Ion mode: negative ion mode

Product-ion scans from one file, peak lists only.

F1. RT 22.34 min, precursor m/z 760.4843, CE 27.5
No.	m/e	RelativeIntensity
1	61.988	1000
2	98.337	21
3	255.234	22

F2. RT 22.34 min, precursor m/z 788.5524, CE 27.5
No.	m/e	RelativeIntensity
1	61.988	1000

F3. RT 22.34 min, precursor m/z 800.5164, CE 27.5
No.	m/e	RelativeIntensity
1	61.988	1000
2	98.336	32

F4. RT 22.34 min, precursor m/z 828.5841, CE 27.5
No.	m/e	RelativeIntensity
1	61.988	1000

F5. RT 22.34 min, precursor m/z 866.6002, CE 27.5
No.	m/e	RelativeIntensity
1	61.988	1000

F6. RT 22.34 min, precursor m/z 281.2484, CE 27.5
No.	m/e	RelativeIntensity
1	281.219	33
2	281.248	1000

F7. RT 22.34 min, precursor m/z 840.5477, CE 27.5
No.	m/e	RelativeIntensity
1	61.988	1000
2	72.993	29

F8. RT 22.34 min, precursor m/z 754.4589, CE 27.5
No.	m/e	RelativeIntensity
1	61.988	1000
2	98.336	28

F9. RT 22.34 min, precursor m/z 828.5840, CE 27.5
No.	m/e	RelativeIntensity
1	61.988	1000

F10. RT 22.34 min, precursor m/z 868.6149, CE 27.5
No.	m/e	RelativeIntensity
1	61.988	1000

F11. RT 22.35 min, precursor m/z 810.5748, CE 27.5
No.	m/e	RelativeIntensity
1	61.988	1000

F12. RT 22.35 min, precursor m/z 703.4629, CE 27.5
No.	m/e	RelativeIntensity
1	61.988	1000
2	125.097	78
3	171.103	168
4	255.233	177

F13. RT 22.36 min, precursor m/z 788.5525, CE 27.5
No.	m/e	RelativeIntensity
1	61.988	1000

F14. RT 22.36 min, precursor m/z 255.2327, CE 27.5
No.	m/e	RelativeIntensity
1	61.988	18
2	255.233	1000

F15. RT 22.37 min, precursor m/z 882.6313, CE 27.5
No.	m/e	RelativeIntensity
1	61.988	1000

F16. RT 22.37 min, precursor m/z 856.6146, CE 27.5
No.	m/e	RelativeIntensity
1	61.988	1000

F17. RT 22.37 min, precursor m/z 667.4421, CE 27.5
No.	m/e	RelativeIntensity
1	61.988	866
2	99.009	344
3	137.061	379
4	255.233	1000

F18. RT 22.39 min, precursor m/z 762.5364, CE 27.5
No.	m/e	RelativeIntensity
1	61.988	1000
2	281.250	21

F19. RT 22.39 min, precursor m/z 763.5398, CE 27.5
No.	m/e	RelativeIntensity
1	61.988	1000
2	112.986	46
3	125.061	25
4	255.233	94
5	281.248	37

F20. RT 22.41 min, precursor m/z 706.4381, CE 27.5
No.	m/e	RelativeIntensity
1	61.988	1000

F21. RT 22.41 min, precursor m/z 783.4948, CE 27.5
No.	m/e	RelativeIntensity
1	61.988	1000

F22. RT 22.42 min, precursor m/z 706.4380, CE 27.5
No.	m/e	RelativeIntensity
1	61.988	1000
2	98.334	22

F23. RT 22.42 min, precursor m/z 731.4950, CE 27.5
No.	m/e	RelativeIntensity
1	61.988	1000
2	171.102	100
3	255.233	144

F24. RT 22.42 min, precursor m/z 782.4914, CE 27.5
No.	m/e	RelativeIntensity
1	61.988	1000

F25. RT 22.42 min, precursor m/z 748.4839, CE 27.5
No.	m/e	RelativeIntensity
1	61.988	1000
2	98.333	23

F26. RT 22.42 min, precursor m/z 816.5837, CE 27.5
No.	m/e	RelativeIntensity
1	61.988	1000

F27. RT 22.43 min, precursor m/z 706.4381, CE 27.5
No.	m/e	RelativeIntensity
1	61.988	1000
2	98.335	24

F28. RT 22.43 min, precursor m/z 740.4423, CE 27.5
No.	m/e	RelativeIntensity
1	61.988	1000

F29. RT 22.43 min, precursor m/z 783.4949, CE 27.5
No.	m/e	RelativeIntensity
1	61.988	1000
2	72.993	21

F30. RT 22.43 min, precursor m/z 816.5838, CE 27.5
No.	m/e	RelativeIntensity
1	61.988	1000

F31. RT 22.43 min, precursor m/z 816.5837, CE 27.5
No.	m/e	RelativeIntensity
1	61.988	1000

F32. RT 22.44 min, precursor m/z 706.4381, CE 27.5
No.	m/e	RelativeIntensity
1	61.988	1000

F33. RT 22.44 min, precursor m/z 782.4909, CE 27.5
No.	m/e	RelativeIntensity
1	61.988	1000

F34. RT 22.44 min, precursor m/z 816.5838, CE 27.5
No.	m/e	RelativeIntensity
1	61.988	1000

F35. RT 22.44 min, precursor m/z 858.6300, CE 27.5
No.	m/e	RelativeIntensity
1	61.988	1000

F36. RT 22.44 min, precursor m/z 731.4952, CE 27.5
No.	m/e	RelativeIntensity
1	61.988	1000
2	98.336	108
3	171.103	98

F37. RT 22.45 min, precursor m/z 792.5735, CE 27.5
No.	m/e	RelativeIntensity
1	61.988	1000
2	63.992	25

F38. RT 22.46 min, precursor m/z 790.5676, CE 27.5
No.	m/e	RelativeIntensity
1	61.988	1000

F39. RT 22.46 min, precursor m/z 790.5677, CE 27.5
No.	m/e	RelativeIntensity
1	61.988	1000
2	125.097	29
3	151.113	37
4	255.232	32
5	281.250	29

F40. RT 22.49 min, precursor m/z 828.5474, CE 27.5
No.	m/e	RelativeIntensity
1	61.988	1000
2	72.993	28

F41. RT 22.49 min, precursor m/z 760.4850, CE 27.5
No.	m/e	RelativeIntensity
1	61.988	1000

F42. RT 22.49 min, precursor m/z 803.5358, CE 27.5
No.	m/e	RelativeIntensity
1	61.988	1000
2	75.009	34
3	255.233	26
4	281.249	26

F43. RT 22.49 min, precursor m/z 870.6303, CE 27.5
No.	m/e	RelativeIntensity
1	61.988	1000

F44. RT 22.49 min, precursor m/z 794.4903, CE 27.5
No.	m/e	RelativeIntensity
1	61.988	1000
2	125.097	29
3	255.233	20

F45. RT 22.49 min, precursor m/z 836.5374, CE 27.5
No.	m/e	RelativeIntensity
1	61.988	1000
2	255.233	26

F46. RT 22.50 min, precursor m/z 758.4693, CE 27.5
No.	m/e	RelativeIntensity
1	61.988	1000
2	255.234	21

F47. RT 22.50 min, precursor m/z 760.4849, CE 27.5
No.	m/e	RelativeIntensity
1	61.988	1000
2	125.097	22

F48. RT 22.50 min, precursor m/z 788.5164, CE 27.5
No.	m/e	RelativeIntensity
1	61.988	1000

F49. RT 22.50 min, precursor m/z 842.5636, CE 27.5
No.	m/e	RelativeIntensity
1	61.988	1000

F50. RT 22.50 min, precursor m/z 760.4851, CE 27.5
No.	m/e	RelativeIntensity
1	61.988	1000
2	125.097	26

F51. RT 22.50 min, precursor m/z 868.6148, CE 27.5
No.	m/e	RelativeIntensity
1	61.988	1000
2	98.335	23

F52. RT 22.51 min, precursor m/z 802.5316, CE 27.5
No.	m/e	RelativeIntensity
1	61.988	1000

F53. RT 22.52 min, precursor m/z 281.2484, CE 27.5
No.	m/e	RelativeIntensity
1	98.335	16
2	281.248	1000

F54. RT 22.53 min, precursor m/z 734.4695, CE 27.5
No.	m/e	RelativeIntensity
1	61.988	1000

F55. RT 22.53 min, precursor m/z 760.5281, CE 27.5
No.	m/e	RelativeIntensity
1	61.988	1000
2	125.097	25

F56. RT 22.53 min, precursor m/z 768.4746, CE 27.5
No.	m/e	RelativeIntensity
1	61.988	1000

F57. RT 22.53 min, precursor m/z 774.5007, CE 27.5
No.	m/e	RelativeIntensity
1	61.988	1000

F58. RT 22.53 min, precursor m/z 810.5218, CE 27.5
No.	m/e	RelativeIntensity
1	61.988	1000

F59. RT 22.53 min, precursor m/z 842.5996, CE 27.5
No.	m/e	RelativeIntensity
1	61.988	1000

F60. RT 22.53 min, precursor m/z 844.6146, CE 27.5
No.	m/e	RelativeIntensity
1	61.988	1000

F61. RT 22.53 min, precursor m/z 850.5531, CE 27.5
No.	m/e	RelativeIntensity
1	61.988	1000

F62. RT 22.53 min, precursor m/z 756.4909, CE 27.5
No.	m/e	RelativeIntensity
1	61.988	1000
2	125.097	36

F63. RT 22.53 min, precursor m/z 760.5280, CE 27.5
No.	m/e	RelativeIntensity
1	61.988	1000

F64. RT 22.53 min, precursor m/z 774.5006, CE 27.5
No.	m/e	RelativeIntensity
1	61.988	1000

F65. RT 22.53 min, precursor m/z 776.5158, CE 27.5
No.	m/e	RelativeIntensity
1	61.988	1000

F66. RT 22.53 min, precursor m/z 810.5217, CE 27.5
No.	m/e	RelativeIntensity
1	61.988	1000

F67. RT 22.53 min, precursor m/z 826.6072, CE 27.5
No.	m/e	RelativeIntensity
1	61.988	1000
2	72.993	31
3	112.986	32
4	125.097	33
5	255.234	24

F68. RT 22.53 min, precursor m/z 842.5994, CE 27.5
No.	m/e	RelativeIntensity
1	61.988	1000

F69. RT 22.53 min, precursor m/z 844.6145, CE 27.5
No.	m/e	RelativeIntensity
1	61.988	1000
2	98.337	20

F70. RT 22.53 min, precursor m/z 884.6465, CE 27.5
No.	m/e	RelativeIntensity
1	61.988	1000
2	98.335	22

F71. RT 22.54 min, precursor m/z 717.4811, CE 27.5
No.	m/e	RelativeIntensity
1	61.988	1000
2	125.097	80
3	255.233	78

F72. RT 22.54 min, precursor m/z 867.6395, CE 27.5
No.	m/e	RelativeIntensity
1	61.988	1000
2	98.334	23

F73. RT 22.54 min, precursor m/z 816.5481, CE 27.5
No.	m/e	RelativeIntensity
1	61.988	1000

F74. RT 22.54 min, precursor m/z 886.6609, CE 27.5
No.	m/e	RelativeIntensity
1	61.988	1000
2	98.334	23

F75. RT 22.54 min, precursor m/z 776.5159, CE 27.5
No.	m/e	RelativeIntensity
1	61.988	1000

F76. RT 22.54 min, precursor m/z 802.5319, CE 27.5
No.	m/e	RelativeIntensity
1	61.988	1000

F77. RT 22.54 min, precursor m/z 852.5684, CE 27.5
No.	m/e	RelativeIntensity
1	61.988	1000

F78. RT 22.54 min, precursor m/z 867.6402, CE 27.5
No.	m/e	RelativeIntensity
1	61.988	1000

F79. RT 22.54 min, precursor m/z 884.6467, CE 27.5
No.	m/e	RelativeIntensity
1	61.988	1000
2	98.336	21

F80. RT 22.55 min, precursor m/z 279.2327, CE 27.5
No.	m/e	RelativeIntensity
1	206.988	31
2	279.233	1000

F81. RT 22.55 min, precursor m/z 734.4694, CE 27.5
No.	m/e	RelativeIntensity
1	61.988	1000

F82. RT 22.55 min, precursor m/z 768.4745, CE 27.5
No.	m/e	RelativeIntensity
1	61.988	1000

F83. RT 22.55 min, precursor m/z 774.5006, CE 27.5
No.	m/e	RelativeIntensity
1	61.988	1000

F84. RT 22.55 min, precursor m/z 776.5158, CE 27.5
No.	m/e	RelativeIntensity
1	61.988	1000
2	98.336	22

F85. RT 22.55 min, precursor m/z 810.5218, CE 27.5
No.	m/e	RelativeIntensity
1	61.988	1000

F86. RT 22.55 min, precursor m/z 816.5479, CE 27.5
No.	m/e	RelativeIntensity
1	61.988	1000

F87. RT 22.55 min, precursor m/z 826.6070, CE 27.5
No.	m/e	RelativeIntensity
1	61.988	1000
2	112.986	21

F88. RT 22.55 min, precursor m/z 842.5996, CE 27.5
No.	m/e	RelativeIntensity
1	61.988	1000

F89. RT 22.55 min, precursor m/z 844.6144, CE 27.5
No.	m/e	RelativeIntensity
1	61.988	1000

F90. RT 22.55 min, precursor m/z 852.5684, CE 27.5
No.	m/e	RelativeIntensity
1	61.988	1000

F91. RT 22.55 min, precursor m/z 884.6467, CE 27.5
No.	m/e	RelativeIntensity
1	61.988	1000

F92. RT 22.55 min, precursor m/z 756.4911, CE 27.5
No.	m/e	RelativeIntensity
1	61.988	1000
2	125.097	33
3	255.233	22

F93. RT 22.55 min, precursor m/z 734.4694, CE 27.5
No.	m/e	RelativeIntensity
1	61.988	1000

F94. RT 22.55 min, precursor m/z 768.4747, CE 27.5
No.	m/e	RelativeIntensity
1	61.988	1000

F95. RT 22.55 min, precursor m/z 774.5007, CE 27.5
No.	m/e	RelativeIntensity
1	61.988	1000

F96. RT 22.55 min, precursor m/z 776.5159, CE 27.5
No.	m/e	RelativeIntensity
1	61.988	1000

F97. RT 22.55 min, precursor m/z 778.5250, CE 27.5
No.	m/e	RelativeIntensity
1	61.988	1000
2	63.993	33
3	255.232	60

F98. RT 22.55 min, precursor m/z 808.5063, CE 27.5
No.	m/e	RelativeIntensity
1	61.988	1000

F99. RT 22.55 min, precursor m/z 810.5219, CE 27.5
No.	m/e	RelativeIntensity
1	61.988	1000

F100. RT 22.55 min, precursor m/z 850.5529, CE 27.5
No.	m/e	RelativeIntensity
1	61.988	1000

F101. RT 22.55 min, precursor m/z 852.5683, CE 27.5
No.	m/e	RelativeIntensity
1	61.988	1000

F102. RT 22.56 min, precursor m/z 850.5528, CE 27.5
No.	m/e	RelativeIntensity
1	61.988	1000

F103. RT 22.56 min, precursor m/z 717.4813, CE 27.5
No.	m/e	RelativeIntensity
1	61.988	1000
2	98.335	80

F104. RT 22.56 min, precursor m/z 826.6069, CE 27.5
No.	m/e	RelativeIntensity
1	61.988	1000
2	72.993	29
3	112.986	27
4	125.097	20
5	255.233	24

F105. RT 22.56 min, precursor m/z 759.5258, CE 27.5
No.	m/e	RelativeIntensity
1	61.988	1000
2	87.009	22
3	125.097	30
4	171.102	29
5	255.233	32

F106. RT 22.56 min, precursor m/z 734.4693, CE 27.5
No.	m/e	RelativeIntensity
1	61.988	1000

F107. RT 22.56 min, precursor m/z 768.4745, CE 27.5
No.	m/e	RelativeIntensity
1	61.988	1000

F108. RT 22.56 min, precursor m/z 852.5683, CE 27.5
No.	m/e	RelativeIntensity
1	61.988	1000

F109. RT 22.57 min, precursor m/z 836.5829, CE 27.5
No.	m/e	RelativeIntensity
1	61.988	1000
2	125.097	30
3	255.233	30

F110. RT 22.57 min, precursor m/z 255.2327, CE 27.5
No.	m/e	RelativeIntensity
1	61.988	11
2	237.150	15
3	255.233	1000

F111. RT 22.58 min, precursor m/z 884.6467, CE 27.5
No.	m/e	RelativeIntensity
1	61.988	1000

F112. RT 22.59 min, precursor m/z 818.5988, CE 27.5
No.	m/e	RelativeIntensity
1	61.988	1000
2	98.336	21

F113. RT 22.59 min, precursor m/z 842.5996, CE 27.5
No.	m/e	RelativeIntensity
1	61.988	1000

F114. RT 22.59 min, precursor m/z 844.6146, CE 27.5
No.	m/e	RelativeIntensity
1	61.988	1000

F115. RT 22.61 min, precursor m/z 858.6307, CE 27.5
No.	m/e	RelativeIntensity
1	61.988	1000

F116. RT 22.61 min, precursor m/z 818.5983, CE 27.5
No.	m/e	RelativeIntensity
1	61.988	1000

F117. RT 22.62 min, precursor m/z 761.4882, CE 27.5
No.	m/e	RelativeIntensity
1	61.988	1000
2	125.097	127
3	187.098	24
4	255.233	91

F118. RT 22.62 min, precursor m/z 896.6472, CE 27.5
No.	m/e	RelativeIntensity
1	72.993	1000
2	98.338	812
